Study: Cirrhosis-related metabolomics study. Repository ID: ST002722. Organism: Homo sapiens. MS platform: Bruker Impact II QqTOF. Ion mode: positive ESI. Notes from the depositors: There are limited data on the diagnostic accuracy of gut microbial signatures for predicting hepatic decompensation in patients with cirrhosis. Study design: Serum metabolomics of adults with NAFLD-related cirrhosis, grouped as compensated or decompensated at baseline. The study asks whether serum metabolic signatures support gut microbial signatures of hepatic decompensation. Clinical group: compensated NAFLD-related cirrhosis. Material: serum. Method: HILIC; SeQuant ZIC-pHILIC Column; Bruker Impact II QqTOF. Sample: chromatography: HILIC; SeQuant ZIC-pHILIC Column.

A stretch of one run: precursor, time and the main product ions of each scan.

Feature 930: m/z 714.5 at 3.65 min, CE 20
Large (over 40%): 89.1 103.1 133.1 147.1
Medium (10 to 40%): 87.0 87.1 101.1 117.1 145.1 177.1 191.1 249.2 448.3

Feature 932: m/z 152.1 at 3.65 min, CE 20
Large (over 40%): 109.1 128.1
Medium (10 to 40%): 82.1 100.1 110.1
Small (up to 10%): 67.0 70.1 81.1 111.0 123.1 152.1

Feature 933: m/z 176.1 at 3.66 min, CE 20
Large (over 40%): 114.1
Medium (10 to 40%): 71.1 113.1 141.1

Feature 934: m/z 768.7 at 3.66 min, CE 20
Large (over 40%): 89.1 103.1 133.1 147.1
Medium (10 to 40%): 87.0 87.1 101.1 101.1 117.1 159.1 177.1 191.1 333.2 377.1

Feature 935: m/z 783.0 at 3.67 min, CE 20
Large (over 40%): 89.1 103.1 133.1 147.1 333.2
Medium (10 to 40%): 87.0 115.1 117.1 159.1 177.1 191.1 205.2 301.1 357.3

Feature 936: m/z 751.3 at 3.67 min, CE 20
Large (over 40%): 89.1 103.1 133.1 147.1 301.1
Medium (10 to 40%): 87.0 87.1 101.1 101.1 115.1 117.1 129.1 177.1 191.1

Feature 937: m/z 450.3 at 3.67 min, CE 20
Large (over 40%): 448.3
Medium (10 to 40%): 145.1 309.3 310.3 337.3 355.3 373.3 412.3 414.3 416.3 430.3 450.3
Small (up to 10%): 229.2 415.3

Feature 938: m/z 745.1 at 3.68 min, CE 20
Large (over 40%): 89.1 103.1 133.1 147.1
Medium (10 to 40%): 87.0 87.1 101.1 101.1 129.1 177.1 191.1 205.1 301.1 745.5

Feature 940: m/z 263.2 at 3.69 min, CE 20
Large (over 40%): 95.1 123.1 151.1
Medium (10 to 40%): 79.1 81.1 141.1 152.1 169.1 187.1 227.1 232.0
Small (up to 10%): 105.1 113.1 124.1

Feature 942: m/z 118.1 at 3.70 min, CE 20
Large (over 40%): 72.1

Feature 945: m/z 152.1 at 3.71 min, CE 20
Large (over 40%): 109.1 110.1 128.1
Medium (10 to 40%): 67.0 70.1 82.1 100.1 152.1
Small (up to 10%): 65.0 79.1 92.1 93.0 123.1

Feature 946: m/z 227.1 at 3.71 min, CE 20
Large (over 40%): 81.1 95.1 123.1
Medium (10 to 40%): 67.1 79.1 151.1 227.1

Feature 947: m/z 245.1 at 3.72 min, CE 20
Large (over 40%): 95.1 123.1
Medium (10 to 40%): 79.1 81.1 95.1 105.1 113.1 141.1 151.1 169.1 177.1 195.1 213.1 227.1

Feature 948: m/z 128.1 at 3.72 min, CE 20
Large (over 40%): 70.1 100.1
Medium (10 to 40%): 128.1

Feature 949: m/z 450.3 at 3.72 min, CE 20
Large (over 40%): 309.3 414.3 448.3
Medium (10 to 40%): 229.2 310.3 337.3 355.3 356.3 373.3 415.3 416.3 430.3 432.3 450.3

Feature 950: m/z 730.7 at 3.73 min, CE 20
Large (over 40%): 89.1 103.1 133.1
Medium (10 to 40%): 87.0 87.1 101.1 115.1 129.1 147.1 161.1 177.1 191.1 448.3 449.3

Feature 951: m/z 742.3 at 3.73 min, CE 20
Large (over 40%): 89.1 133.1
Medium (10 to 40%): 87.0 87.1 101.1 101.1 103.1 115.1 131.1 145.1 147.1 177.1 191.1 205.1

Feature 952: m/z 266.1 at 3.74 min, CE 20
Large (over 40%): 152.1 232.0
Medium (10 to 40%): 110.1 124.1
Small (up to 10%): 95.1 123.1 153.1 228.1 233.0

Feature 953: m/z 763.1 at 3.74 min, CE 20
Large (over 40%): 89.1 103.1 133.1
Medium (10 to 40%): 101.1 145.1 147.1 159.1 177.1 191.1 205.2 249.1 266.1 416.3 497.1

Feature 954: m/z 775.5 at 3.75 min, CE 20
Large (over 40%): 89.1 103.1 133.1 147.1
Medium (10 to 40%): 73.1 87.0 87.1 101.1 101.1 115.1 177.1 191.1 205.1 432.3

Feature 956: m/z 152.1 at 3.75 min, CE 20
Large (over 40%): 109.1 110.1 128.1 152.1
Medium (10 to 40%): 65.0 67.0 70.1 82.1 93.0 100.1
Small (up to 10%): 92.1 109.1 111.0 111.1

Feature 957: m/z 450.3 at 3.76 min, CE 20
Large (over 40%): 414.3 448.3
Medium (10 to 40%): 76.0 309.3 339.3 355.3 356.3 373.3 415.3 416.3 430.3 432.3 450.3
Small (up to 10%): 337.3

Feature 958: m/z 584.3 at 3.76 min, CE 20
Large (over 40%): 299.1 584.3
Medium (10 to 40%): 286.1 300.1 582.3
Small (up to 10%): 152.1 287.1 301.2 333.2 416.3 581.2

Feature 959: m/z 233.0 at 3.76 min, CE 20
Large (over 40%): 110.1 152.1
Medium (10 to 40%): 93.1 199.1 214.2
Small (up to 10%): 107.1 108.0 117.1 135.1 153.1 153.1 163.1 177.1 196.1

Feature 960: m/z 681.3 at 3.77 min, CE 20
Large (over 40%): 89.1 133.1 414.3 432.3 450.3 663.5
Medium (10 to 40%): 87.1 103.1 147.1 415.3 416.3 448.3 451.3 664.5

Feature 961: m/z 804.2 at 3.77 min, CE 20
Large (over 40%): 89.1 103.1 133.1
Medium (10 to 40%): 87.0 87.1 101.1 101.1 131.1 145.1 147.1 161.1 177.1 191.1 205.1

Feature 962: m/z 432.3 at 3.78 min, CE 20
Large (over 40%): 119.1 135.1 229.2 414.3 416.3
Medium (10 to 40%): 76.0 103.0 257.2 415.2

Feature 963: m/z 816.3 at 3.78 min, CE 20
Large (over 40%): 89.1 299.1 585.3
Medium (10 to 40%): 87.1 103.1 133.1 147.1 177.1 191.1 300.1 301.1 367.1 583.3 586.3

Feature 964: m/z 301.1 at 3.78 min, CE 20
Large (over 40%): 152.1
Medium (10 to 40%): 110.1 113.1 255.1 299.1 301.1

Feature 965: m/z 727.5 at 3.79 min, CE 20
Large (over 40%): 89.1 103.1 133.1
Medium (10 to 40%): 73.1 87.0 101.1 115.1 147.1 159.1 177.1 191.1 448.3 449.3 450.3

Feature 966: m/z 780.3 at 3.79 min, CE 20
Large (over 40%): 89.1 103.1 133.1 147.1 333.2
Medium (10 to 40%): 87.0 87.1 129.1 159.1 177.1 191.1 205.1 301.1 432.3

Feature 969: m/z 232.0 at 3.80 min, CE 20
Large (over 40%): 110.1 152.1
Medium (10 to 40%): 135.1 177.1 199.1 214.1 232.0
Small (up to 10%): 93.1 107.1 117.1 153.1 153.1 163.1 181.1

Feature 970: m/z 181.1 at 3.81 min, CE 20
Large (over 40%): 181.1
Medium (10 to 40%): 124.1

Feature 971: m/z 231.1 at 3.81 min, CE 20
Large (over 40%): 110.1 152.1
Medium (10 to 40%): 93.1 135.1 214.1
Small (up to 10%): 85.0 97.1 107.1 111.1 153.1 163.1 177.1 181.1 199.1

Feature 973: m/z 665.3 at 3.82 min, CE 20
Large (over 40%): 315.1 665.3
Medium (10 to 40%): 89.1 103.1 133.1 152.1 315.1 333.1 416.3 443.2 461.2 529.2 587.2 647.2

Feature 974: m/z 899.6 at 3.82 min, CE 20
Large (over 40%): 432.3 448.3 450.3 899.6
Medium (10 to 40%): 89.1 103.1 133.1 414.3 415.3 433.3 449.3 451.3 627.5 897.6

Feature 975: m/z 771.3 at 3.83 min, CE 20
Large (over 40%): 89.1 103.1 133.1 147.1
Medium (10 to 40%): 87.0 87.1 101.1 101.1 117.1 129.1 131.1 177.1 191.1 771.6

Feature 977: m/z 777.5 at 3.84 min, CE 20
Large (over 40%): 89.1 103.1 133.1 147.1
Medium (10 to 40%): 87.1 101.1 117.1 177.1 191.1 205.2 333.2 414.3 432.3 547.3

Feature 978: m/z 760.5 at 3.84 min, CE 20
Large (over 40%): 89.1 103.1 133.1 147.1 184.1 416.3 758.6
Medium (10 to 40%): 87.1 177.1 191.1 249.1 266.1 497.1 760.6

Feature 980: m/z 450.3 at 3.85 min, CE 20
Large (over 40%): 414.3
Medium (10 to 40%): 339.3 415.3 432.3 448.3 450.3
Small (up to 10%): 76.0 158.1 215.2 309.3 321.3 355.3 416.3 433.3

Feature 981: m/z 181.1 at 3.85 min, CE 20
Large (over 40%): 124.1 181.1
Medium (10 to 40%): 69.0 138.1

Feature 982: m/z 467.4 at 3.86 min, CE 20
Large (over 40%): 414.3 432.3
Medium (10 to 40%): 135.1 339.3 415.3 433.3 450.3
Small (up to 10%): 149.1 271.2 299.1 325.1 371.2 429.2 451.3

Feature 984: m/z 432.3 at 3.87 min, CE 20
Large (over 40%): 119.1 135.1 414.3 416.3
Medium (10 to 40%): 76.0 229.2 339.3 415.2 415.3 432.3

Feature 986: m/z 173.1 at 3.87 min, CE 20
Large (over 40%): 72.1 114.1

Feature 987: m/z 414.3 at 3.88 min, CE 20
Large (over 40%): 76.0 119.1 414.3
Medium (10 to 40%): 181.1

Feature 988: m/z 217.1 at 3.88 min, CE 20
Large (over 40%): 135.1

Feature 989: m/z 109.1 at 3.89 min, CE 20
Large (over 40%): 65.0 82.1

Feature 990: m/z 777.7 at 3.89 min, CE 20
Large (over 40%): 89.1 103.1 133.1 147.1 333.2
Medium (10 to 40%): 87.1 115.1 117.1 145.1 177.1 191.1 432.3 547.3 777.6

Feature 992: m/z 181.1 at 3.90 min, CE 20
Large (over 40%): 181.1
Medium (10 to 40%): 110.1 124.1 138.1
Small (up to 10%): 69.0 96.1 105.0

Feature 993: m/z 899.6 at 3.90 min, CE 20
Large (over 40%): 450.3
Medium (10 to 40%): 414.3 432.3 433.3 448.3 451.3 899.6
Small (up to 10%): 89.1 133.1 415.3 449.3 452.3 627.5 897.6

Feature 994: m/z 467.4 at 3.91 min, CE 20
Large (over 40%): 414.3 432.3
Medium (10 to 40%): 339.3 415.3 433.3 450.3
Small (up to 10%): 76.0 135.1 158.1 175.2 325.1 371.2 416.3 451.3

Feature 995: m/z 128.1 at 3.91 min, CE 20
Large (over 40%): 70.1 100.1

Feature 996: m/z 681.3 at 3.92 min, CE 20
Large (over 40%): 414.3 432.3 450.3
Medium (10 to 40%): 89.1 103.1 133.1 147.1 415.3 433.3 451.3 663.5 664.5
Small (up to 10%): 177.1 191.1

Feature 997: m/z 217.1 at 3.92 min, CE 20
Large (over 40%): 93.1

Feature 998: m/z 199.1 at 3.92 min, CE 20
Large (over 40%): 93.1 135.1

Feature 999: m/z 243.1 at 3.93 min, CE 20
Large (over 40%): 95.1 123.1
Medium (10 to 40%): 79.1 81.1 85.0 105.1 113.1 141.1 141.1 151.1 169.1 187.1 227.1

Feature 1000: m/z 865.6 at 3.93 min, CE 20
Large (over 40%): 89.1 133.1 147.1
Medium (10 to 40%): 101.1 101.1 103.1 145.1 177.1 191.1 633.3

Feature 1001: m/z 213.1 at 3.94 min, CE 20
Large (over 40%): 152.1 177.1
Medium (10 to 40%): 110.1 131.1 149.1 185.1

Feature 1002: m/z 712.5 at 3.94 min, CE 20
Large (over 40%): 89.1 103.1 133.1 147.1 414.3 432.3 450.3 451.3
Medium (10 to 40%): 87.0 87.1 101.1 177.1 191.1 433.3

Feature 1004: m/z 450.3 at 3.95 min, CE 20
Large (over 40%): 414.3
Medium (10 to 40%): 339.3 415.3 432.3 450.3
Small (up to 10%): 76.0 158.1 201.2 215.2 321.3 340.3 416.3 433.3 448.3
